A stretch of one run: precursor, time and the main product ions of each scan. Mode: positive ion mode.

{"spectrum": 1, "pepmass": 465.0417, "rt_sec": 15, "mz": [112.8958,114.8933,122.9255,136.9416,201.0177,248.8948,381.0803,382.0850,383.0800,419.0336], "int": [223,97,166,144,51,45,1000,111,135,75]}

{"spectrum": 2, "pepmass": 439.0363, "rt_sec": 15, "mz": [96.9223,98.9192,112.8960,114.8941,185.0417,203.0520,204.0536,365.1056,366.1074,381.0794], "int": [281,136,107,52,202,504,64,1000,177,168]}

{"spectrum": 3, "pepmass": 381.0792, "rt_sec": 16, "mz": [94.9315,112.8954,114.8932,190.9141,201.0156,202.8914,203.0512,219.0319,232.9239,248.8967,381.0781], "int": [38,132,104,49,58,50,77,69,60,84,1000]}

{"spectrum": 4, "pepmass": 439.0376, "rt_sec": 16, "mz": [96.9225,98.9194,112.8961,185.0422,203.0519,365.1047,366.1092,381.0811], "int": [264,99,57,226,501,1000,163,133]}

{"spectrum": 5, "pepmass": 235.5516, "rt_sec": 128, "mz": [89.0391,117.0333,135.0433,143.0012,145.0296,161.0135,163.0387,167.0021,179.0204,185.0126,189.0084,203.0210,213.0057,231.0183], "int": [87,172,459,167,249,82,1000,87,100,79,188,149,77,169]}

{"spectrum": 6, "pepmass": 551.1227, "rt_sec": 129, "mz": [135.0434,145.0284,163.0388,164.0414,195.0863,231.0185,273.0273,374.0753,405.0714,411.0600,429.0705], "int": [71,58,1000,79,164,44,62,42,41,166,159]}

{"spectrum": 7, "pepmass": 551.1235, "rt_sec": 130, "mz": [135.0435,145.0285,163.0389,164.0423,195.0880,273.0267,393.0507,405.0700,411.0599,429.0708], "int": [65,55,1000,89,177,67,48,43,143,147]}

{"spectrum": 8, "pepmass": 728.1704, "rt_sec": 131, "mz": [163.0385,164.0420,355.1029,374.0758,377.0842,378.0881], "int": [499,49,81,69,1000,121]}

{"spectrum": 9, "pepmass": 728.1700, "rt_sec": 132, "mz": [163.0384,164.0421,355.1025,374.0758,377.0843,378.0860], "int": [478,45,78,68,1000,137]}

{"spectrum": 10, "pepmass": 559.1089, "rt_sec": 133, "mz": [135.0447,145.0299,163.0386,164.0429,330.9850,345.0051,377.0859,378.9905,391.0139,409.0231,410.0233], "int": [84,46,1000,130,59,42,68,77,47,164,56]}

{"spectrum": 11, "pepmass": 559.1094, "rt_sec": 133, "mz": [135.0450,145.0297,163.0393,164.0421,330.9961,377.0884,378.9865,409.0221,411.0247], "int": [126,84,1000,85,49,103,49,159,48]}

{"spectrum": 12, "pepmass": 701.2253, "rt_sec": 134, "mz": [163.0378,301.1272,347.1307,348.1350], "int": [58,146,1000,111]}

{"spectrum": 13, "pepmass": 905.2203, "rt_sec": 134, "mz": [163.0385,164.0430,374.0757,375.0811,383.0788,429.0703,551.1243,551.6281,552.1268,567.1071,585.1147,586.1154,747.1443,748.1469], "int": [1000,85,797,100,51,48,508,334,127,49,172,40,189,95]}

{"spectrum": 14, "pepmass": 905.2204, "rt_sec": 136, "mz": [163.0385,164.0421,374.0764,375.0779,411.0632,429.0712,551.1240,551.6209,552.1288,567.1091,585.1135,586.1164,747.1496,748.1542], "int": [1000,98,757,146,89,76,499,306,101,51,193,60,297,121]}

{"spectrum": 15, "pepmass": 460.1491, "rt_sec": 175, "mz": [159.0796,185.1003,187.0769,187.1096,197.0931,203.0533,215.1046,216.1098,219.0157,233.1181,243.0996,261.1092,279.1218,280.1304], "int": [349,200,385,184,149,215,583,183,152,232,373,506,1000,133]}

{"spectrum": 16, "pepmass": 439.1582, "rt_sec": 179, "mz": [133.0674,137.0569,165.0916,183.1018,366.1308,439.1571], "int": [133,195,174,141,360,1000]}

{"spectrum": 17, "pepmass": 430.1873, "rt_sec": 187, "mz": [93.0716,121.0644,122.0681,150.0907,310.1304,333.0634,412.1747,430.1873], "int": [47,1000,80,225,45,44,59,355]}

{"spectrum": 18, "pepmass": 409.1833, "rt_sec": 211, "mz": [97.0262,123.0800,133.0505,145.1002,161.1350,181.0470,203.0502,217.0735,237.0281,249.1138,281.1086,301.1035,319.1062,409.1826], "int": [50,47,64,37,47,35,98,36,43,36,77,35,177,1000]}

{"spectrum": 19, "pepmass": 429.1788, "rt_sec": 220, "mz": [86.0974,145.1002,147.0763,159.0275,161.0599,163.1135,179.0703,185.1660,265.1427,267.1548,269.1120,411.2019,412.2027,427.1945], "int": [281,283,203,254,286,582,398,628,244,288,213,1000,259,652]}

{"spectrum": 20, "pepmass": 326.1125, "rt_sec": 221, "mz": [98.9767,133.0164,163.0394,223.0998,225.0802,241.1122,249.0791,265.1080,267.0907,268.0923,285.0999,286.1047,309.1011], "int": [72,52,107,58,80,45,116,48,371,87,1000,104,172]}

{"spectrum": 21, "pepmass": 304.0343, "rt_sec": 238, "mz": [98.9759,137.0226,137.0638,153.0201,165.0178,229.0473,257.0425], "int": [380,352,284,511,252,1000,461]}

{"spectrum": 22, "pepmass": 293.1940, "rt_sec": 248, "mz": [72.0817,117.0339,135.0448,145.0278,163.0391,164.0427,175.0652,189.0782,207.0905,212.0955,230.1062,231.1107,248.1167,249.1216], "int": [175,85,278,169,841,126,103,80,90,319,1000,101,983,79]}

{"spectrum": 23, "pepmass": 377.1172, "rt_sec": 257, "mz": [142.0674,143.0742,149.1331,174.0374,176.0524,186.0406,187.0439,189.0177,198.0585,204.0504,256.0833,274.0898,275.0922,276.0832], "int": [42,72,45,143,125,48,47,47,77,72,55,1000,189,74]}

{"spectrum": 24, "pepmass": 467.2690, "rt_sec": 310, "mz": [241.1112,253.1096,254.1143,259.1205,271.1219,272.1261,289.1330], "int": [47,279,56,227,1000,195,104]}

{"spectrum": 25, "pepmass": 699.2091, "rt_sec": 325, "mz": [107.0495,127.0398,213.0906,215.0708,216.0692,395.1184], "int": [1000,202,115,150,54,53]}

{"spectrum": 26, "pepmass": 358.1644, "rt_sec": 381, "mz": [131.0023,147.0311,149.0124,156.0363,167.0228,177.0056,203.0201,228.0568,277.1368,293.0542,311.0648,317.1776,335.1891,358.1633], "int": [347,162,426,1000,251,122,126,167,164,180,141,201,253,155]}

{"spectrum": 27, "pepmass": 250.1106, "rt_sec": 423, "mz": [91.0549,107.0853,118.9211,133.0644,136.9321,154.9427,164.9607,172.9522,182.9724,190.9631,200.9834,218.9934,228.9792,246.9864], "int": [54,64,253,179,841,944,126,1000,328,829,410,670,86,75]}

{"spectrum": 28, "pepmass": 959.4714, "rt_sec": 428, "mz": [335.1929,335.2581,471.1841,481.2060,483.2519,499.1504,499.2148,500.2205,501.2196,505.2344,681.2541,699.2604,959.4756], "int": [41,160,154,41,51,58,1000,274,56,73,47,50,781]}

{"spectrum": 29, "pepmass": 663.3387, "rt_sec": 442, "mz": [337.1025,543.3868,622.0324,663.3370], "int": [33,28,192,1000]}

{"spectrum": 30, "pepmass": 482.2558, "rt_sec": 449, "mz": [95.0857,127.0145,148.9972,155.0130,183.0393,263.2367,337.2753,338.2782], "int": [81,63,468,52,68,41,1000,260]}

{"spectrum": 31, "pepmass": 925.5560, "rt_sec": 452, "mz": [155.0106,183.0421,201.0517,263.2390,337.2743,338.2780,445.2725,446.2779], "int": [76,625,161,71,1000,255,106,40]}

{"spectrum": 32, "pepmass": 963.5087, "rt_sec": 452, "mz": [257.0086,337.2755,445.2039,473.1969,501.2313,502.2357,507.2485,609.2311,683.2713,701.2762,945.5001,963.5045], "int": [65,145,67,142,1000,254,91,61,42,59,41,866]}

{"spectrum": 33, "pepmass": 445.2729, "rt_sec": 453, "mz": [98.9846,155.0099,156.0122,183.0407], "int": [315,1000,50,552]}

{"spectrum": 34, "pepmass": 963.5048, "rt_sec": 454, "mz": [257.0140,337.2732,473.2004,501.2308,502.2388,503.2333,507.2446,609.2310,683.2581,701.2669,917.4630,945.4890,946.5059,963.5023], "int": [70,167,156,1000,266,54,125,60,51,51,50,61,74,587]}

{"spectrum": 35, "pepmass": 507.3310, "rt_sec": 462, "mz": [507.2404,507.3305], "int": [66,1000]}

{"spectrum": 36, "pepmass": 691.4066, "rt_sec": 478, "mz": [413.1779,414.1834,519.2935,520.3058,689.4271,691.4035], "int": [83,43,134,34,42,1000]}

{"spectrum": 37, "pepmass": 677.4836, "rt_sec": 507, "mz": [551.5057,552.4938,576.5079,675.4410,677.4838], "int": [44,79,26,34,1000]}

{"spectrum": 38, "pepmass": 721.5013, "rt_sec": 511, "mz": [121.1021,135.1191,148.9981,149.1299,183.0420,261.2222,335.2567,575.5106,577.5252,595.4750,596.4795,597.4778,599.5035,721.5076], "int": [45,39,72,30,49,64,39,35,40,455,213,57,60,1000]}

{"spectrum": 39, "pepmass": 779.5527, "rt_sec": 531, "mz": [146.9841,184.0744,185.0779,280.2610,298.2765,528.4306,595.4796,596.4791,599.5012,651.4216,652.4304,723.4951,777.4306,779.5502], "int": [57,1000,98,130,307,104,75,57,130,151,89,93,192,925]}

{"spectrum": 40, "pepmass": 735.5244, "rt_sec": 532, "mz": [148.9984,184.0736,185.0768,595.4724,596.4751,611.4403,735.5254], "int": [39,146,27,108,30,40,1000]}

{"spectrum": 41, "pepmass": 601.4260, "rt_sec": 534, "mz": [133.0877,175.1354,389.2510,447.2902,505.3364,599.4962], "int": [523,395,1000,851,656,831]}

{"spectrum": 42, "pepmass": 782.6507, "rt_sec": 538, "mz": [184.0733,280.2647,298.2753,528.4276,599.5072,782.6542], "int": [1000,110,167,57,58,330]}

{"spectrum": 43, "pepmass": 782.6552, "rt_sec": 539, "mz": [184.0734,280.2641,298.2744,299.2799,528.4261,599.5032,782.6538], "int": [1000,116,200,43,86,57,369]}

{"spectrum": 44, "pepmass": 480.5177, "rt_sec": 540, "mz": [228.2363,317.0035,477.3355,478.3373,480.5159], "int": [78,47,121,110,1000]}

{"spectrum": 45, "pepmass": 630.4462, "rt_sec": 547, "mz": [117.0912,175.1332,331.2120,389.2556,447.2936,474.2093,475.2206,501.2322,505.3420,547.2628,575.2666,579.2609,607.2951,621.4171], "int": [80,99,78,144,134,72,72,89,87,83,1000,67,239,78]}

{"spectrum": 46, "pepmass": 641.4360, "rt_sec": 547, "mz": [175.1330,578.2806,638.3016,639.3008,641.4360], "int": [37,59,94,50,1000]}

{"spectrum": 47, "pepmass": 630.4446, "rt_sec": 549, "mz": [117.0907,233.1737,331.2056,389.2537,447.2954,505.3363,505.3742,547.2637,575.2681,607.2930,621.4199], "int": [159,114,91,177,265,93,104,148,1000,324,175]}

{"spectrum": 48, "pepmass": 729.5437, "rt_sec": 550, "mz": [148.9951,183.0420,184.0732,261.2228,341.3086,587.5020,599.5035,600.5038,601.5179,602.5192,603.5372,604.5428,605.5374,726.5077], "int": [115,160,722,70,87,84,85,270,703,214,1000,291,82,115]}

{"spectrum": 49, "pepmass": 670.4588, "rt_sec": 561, "mz": [175.1336,311.2951,331.2133,575.4980,667.3997,670.4565], "int": [31,34,34,34,134,1000]}

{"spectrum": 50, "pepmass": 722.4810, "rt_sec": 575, "mz": [148.9977,261.2204,573.4907,577.5211,593.4552,595.4747,596.4755,597.4878,599.5028,600.5079,601.5197,719.4695,720.4692,722.4836], "int": [1000,154,141,272,198,906,341,264,469,172,283,260,142,160]}

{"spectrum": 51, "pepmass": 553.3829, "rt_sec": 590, "mz": [109.0992,239.2330,280.2593,298.2751,298.3056,303.0489,550.5818,550.6302,551.5059,551.6317,553.3840], "int": [20,23,36,25,19,25,27,135,64,63,1000]}

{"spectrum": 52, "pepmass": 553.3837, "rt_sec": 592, "mz": [280.2631,298.2708,550.6302,551.5016,551.6360,553.3831], "int": [44,47,148,60,94,1000]}

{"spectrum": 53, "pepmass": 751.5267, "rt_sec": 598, "mz": [148.9977,184.0735,576.5054,577.5173,601.5156,603.5303,604.5444,622.4920,623.4980,624.5066,625.5175,626.5226,749.5114,751.5259], "int": [663,1000,69,101,77,112,83,95,164,76,248,134,346,319]}

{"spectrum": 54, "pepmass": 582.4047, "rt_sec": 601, "mz": [393.9730,455.9840,558.0180,579.3550,580.3555,582.4035], "int": [13,11,56,14,13,1000]}

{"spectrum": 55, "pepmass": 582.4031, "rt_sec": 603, "mz": [173.1582,558.0142,579.3522,579.5236,582.4026], "int": [14,48,21,12,1000]}

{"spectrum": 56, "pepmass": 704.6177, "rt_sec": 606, "mz": [183.0413,239.2384,262.2520,280.2632,298.2710,313.2746,575.5043,576.5045,577.5213,578.5249,579.5287,690.6408,691.6527,704.6187], "int": [129,127,137,172,94,128,600,253,1000,313,112,288,85,931]}

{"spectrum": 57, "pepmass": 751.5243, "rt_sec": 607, "mz": [148.9972,167.0067,184.0738,577.5217,601.5232,603.5276,604.5353,623.5023,624.5027,625.5151,626.5234,748.4937,749.5110,751.5259], "int": [929,92,1000,151,98,144,104,344,177,347,207,158,376,687]}

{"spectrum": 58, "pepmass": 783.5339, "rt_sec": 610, "mz": [184.0729,597.4885,598.4922,599.4998], "int": [1000,401,169,40]}

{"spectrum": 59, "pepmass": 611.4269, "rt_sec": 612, "mz": [109.0993,115.1125,135.1147,173.1557,231.2027,259.2080,335.2581,337.2733,609.3643,611.4249], "int": [11,20,10,21,10,17,21,10,12,1000]}

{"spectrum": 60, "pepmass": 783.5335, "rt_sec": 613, "mz": [184.0732,185.0764,597.4874,598.4931,599.4989], "int": [1000,56,342,138,53]}

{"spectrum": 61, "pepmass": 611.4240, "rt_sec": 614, "mz": [173.1545,609.3806,611.4260], "int": [24,7,1000]}

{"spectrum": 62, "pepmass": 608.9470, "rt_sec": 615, "mz": [115.1129,173.1538], "int": [1000,845]}

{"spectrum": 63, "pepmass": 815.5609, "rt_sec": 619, "mz": [184.0392,184.0730,185.0748,337.1065,447.2862,563.3816,577.5248,597.4891,603.5422,687.6341,737.5200,812.6216,813.6287,815.5608], "int": [19,461,30,59,21,27,33,39,27,25,25,29,24,1000]}

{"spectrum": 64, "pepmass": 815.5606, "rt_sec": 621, "mz": [157.1015,184.0730,185.0770,447.2928,505.3508,577.5118,597.4840,629.5530,679.4647,687.6268,688.6393,812.6184,813.6188,815.5618], "int": [24,307,21,19,25,19,23,18,20,22,24,51,35,1000]}

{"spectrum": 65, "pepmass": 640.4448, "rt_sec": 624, "mz": [617.9105,640.4453], "int": [10,1000]}

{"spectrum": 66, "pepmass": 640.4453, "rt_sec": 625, "mz": [173.1514,640.4459], "int": [11,1000]}

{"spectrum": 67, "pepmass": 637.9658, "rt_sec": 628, "mz": [115.1122,173.1535], "int": [1000,797]}

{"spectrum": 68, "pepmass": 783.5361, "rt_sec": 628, "mz": [183.0417,184.0734,185.0769,597.4896,598.4954,599.4997,601.5219], "int": [45,1000,44,528,178,93,67]}

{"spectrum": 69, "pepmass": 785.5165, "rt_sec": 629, "mz": [184.0728,597.4887,598.4907,599.4979,601.5256,603.5401,785.5121], "int": [1000,415,183,63,58,64,482]}

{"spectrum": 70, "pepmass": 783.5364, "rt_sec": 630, "mz": [184.0730,185.0760,597.4871,598.4907,599.4978,601.5218,603.5394], "int": [1000,40,550,243,84,60,43]}

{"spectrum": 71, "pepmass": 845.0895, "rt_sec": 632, "mz": [117.0879,124.0866,125.0857,175.1338,184.0747,447.2933,465.2394,597.4872,598.5061,599.4962,603.5295,843.5065,843.5737,845.0852], "int": [23,122,27,22,28,43,21,144,52,22,21,55,115,1000]}

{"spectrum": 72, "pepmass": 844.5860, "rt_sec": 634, "mz": [118.0900,124.0873,125.0841,175.1352,447.2965,467.2557,505.3346,563.3801,597.4885,598.4922,599.4995,621.4133,679.4622,844.5801], "int": [19,116,20,15,18,16,17,20,80,52,20,18,17,1000]}

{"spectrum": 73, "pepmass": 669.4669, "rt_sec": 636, "mz": [155.0110,261.2264,264.2711,282.2797,286.2726,300.2916,313.2723,573.4852,574.4958,634.6066,652.6258,653.6343,667.4033,669.4683], "int": [26,33,34,88,30,44,41,126,63,30,105,43,127,1000]}

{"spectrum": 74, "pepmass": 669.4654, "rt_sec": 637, "mz": [173.1535,261.2249,264.2670,282.2774,283.2800,300.2919,313.2685,573.4919,574.4977,648.6276,652.6238,653.6258,667.4072,669.4655], "int": [22,16,17,36,16,29,22,62,19,19,40,20,68,1000]}

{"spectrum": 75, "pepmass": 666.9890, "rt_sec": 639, "mz": [173.1542,264.2672,265.2543,282.2785,283.2818,300.2876,301.2966,318.3008,573.4888,630.6187,648.6298,649.6302,652.6261,665.4602], "int": [344,448,182,972,167,671,266,493,358,362,1000,680,232,186]}

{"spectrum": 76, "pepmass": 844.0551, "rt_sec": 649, "mz": [87.0457,124.0872,200.1221,359.2047,475.2863,533.3313,591.3660,597.4894,598.4863,649.4147,707.4592,820.5549,821.0577,844.0582], "int": [20,29,29,20,23,31,26,48,25,31,30,20,32,1000]}

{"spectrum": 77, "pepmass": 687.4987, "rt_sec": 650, "mz": [115.1107,121.1017,135.1172,173.1529,183.0429,225.2209,261.2209,299.2559,317.2437,331.2659,335.2578,559.4734,560.4741,561.4782], "int": [60,48,48,137,96,82,97,143,52,61,68,1000,376,80]}

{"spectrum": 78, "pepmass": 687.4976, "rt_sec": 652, "mz": [95.0853,115.1111,135.1167,173.1532,183.0407,225.2216,231.1955,261.2241,299.2576,317.2477,335.2583,559.4732,560.4757,561.4786], "int": [44,75,53,154,82,63,48,60,105,45,49,1000,451,77]}

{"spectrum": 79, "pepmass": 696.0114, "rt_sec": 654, "mz": [135.1160,148.9973,173.1534,261.2215,551.5072,552.5141,571.4737,572.4753,573.4888,574.4874,575.4997,595.4473,596.4839,599.5053], "int": [188,526,148,167,219,231,375,166,1000,470,378,188,174,247]}

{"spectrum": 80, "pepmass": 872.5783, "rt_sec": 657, "mz": [87.0447,99.0805,157.1221,200.1230,229.1431,417.2447,475.2864,533.3309,591.3779,649.4179,707.4630,849.5710,870.6046,872.5754], "int": [24,18,16,40,20,26,32,42,42,27,52,19,37,1000]}

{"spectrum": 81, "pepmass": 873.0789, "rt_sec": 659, "mz": [115.0791,200.1193,417.2472,475.2893,533.3314,581.4642,591.3751,649.3975,707.4597,765.4728,823.5342,850.0803,870.6097,873.0803], "int": [24,22,43,38,40,22,36,37,38,23,20,34,25,1000]}

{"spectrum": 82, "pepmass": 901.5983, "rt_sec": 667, "mz": [87.0439,117.0931,200.1211,399.2451,417.2500,533.3265,591.3753,649.4165,650.4150,707.4534,765.5078,878.5956,899.6284,901.5997], "int": [18,22,26,21,34,21,51,31,26,29,35,28,22,1000]}

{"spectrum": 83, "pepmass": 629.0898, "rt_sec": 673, "mz": [626.3976,629.0925], "int": [35,1000]}

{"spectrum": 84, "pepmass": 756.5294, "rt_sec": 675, "mz": [148.9978,184.0740,189.0051,225.0418,227.0456,239.2390,281.0886,313.2750,335.1513,337.1484,573.4893,574.4943,575.4963,756.5275], "int": [46,52,57,72,48,44,43,41,112,58,843,285,60,1000]}

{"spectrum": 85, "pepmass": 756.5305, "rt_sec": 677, "mz": [183.0403,189.0036,225.0419,243.0523,279.0889,313.2764,335.1535,335.2558,337.1468,573.4888,574.4949,575.4990,753.5273,756.5303], "int": [36,30,52,29,28,33,123,32,45,582,252,36,31,1000]}

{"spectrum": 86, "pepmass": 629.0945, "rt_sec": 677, "mz": [467.3164,629.0971], "int": [37,1000]}

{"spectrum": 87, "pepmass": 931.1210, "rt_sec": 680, "mz": [87.0465,99.0808,200.1245,417.2537,475.2962,476.2975,533.3409,591.3747,592.3765,707.4570,823.5471,928.1387,931.1223], "int": [40,23,38,26,19,18,21,19,28,43,39,23,1000]}

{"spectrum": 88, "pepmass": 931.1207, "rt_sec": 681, "mz": [157.1214,200.1263,533.3287,591.3686,649.4125,707.4606,928.6519,931.1192], "int": [31,30,30,33,29,25,33,1000]}

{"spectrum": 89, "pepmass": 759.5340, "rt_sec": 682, "mz": [183.0398,239.2393,313.2722,335.1534,337.1496,573.4888,574.4933,575.4960,756.5275,757.0295,757.5276,758.0301], "int": [54,47,43,44,58,1000,338,126,511,665,282,111]}

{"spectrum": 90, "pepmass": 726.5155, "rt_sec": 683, "mz": [148.9967,263.2394,337.2738,575.4973,577.5219,597.4796,598.4884,599.5026,600.5085,601.5181,603.5359,604.5331,723.4882,726.5124], "int": [878,99,97,180,116,379,105,1000,313,245,349,119,355,94]}

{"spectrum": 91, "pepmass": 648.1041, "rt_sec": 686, "mz": [647.4193,647.7593,648.1061,648.3386,648.4417], "int": [97,129,656,29,1000]}

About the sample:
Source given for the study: food metagenome
Mass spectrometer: maXis
Preparation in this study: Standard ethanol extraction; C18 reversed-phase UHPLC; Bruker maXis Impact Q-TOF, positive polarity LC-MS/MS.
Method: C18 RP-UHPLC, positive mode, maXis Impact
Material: heirloom lettuce
Treatment: raw
Extract: ethanol
Dataset: GFOP - Food - Plate12 fruit vegetable
MassIVE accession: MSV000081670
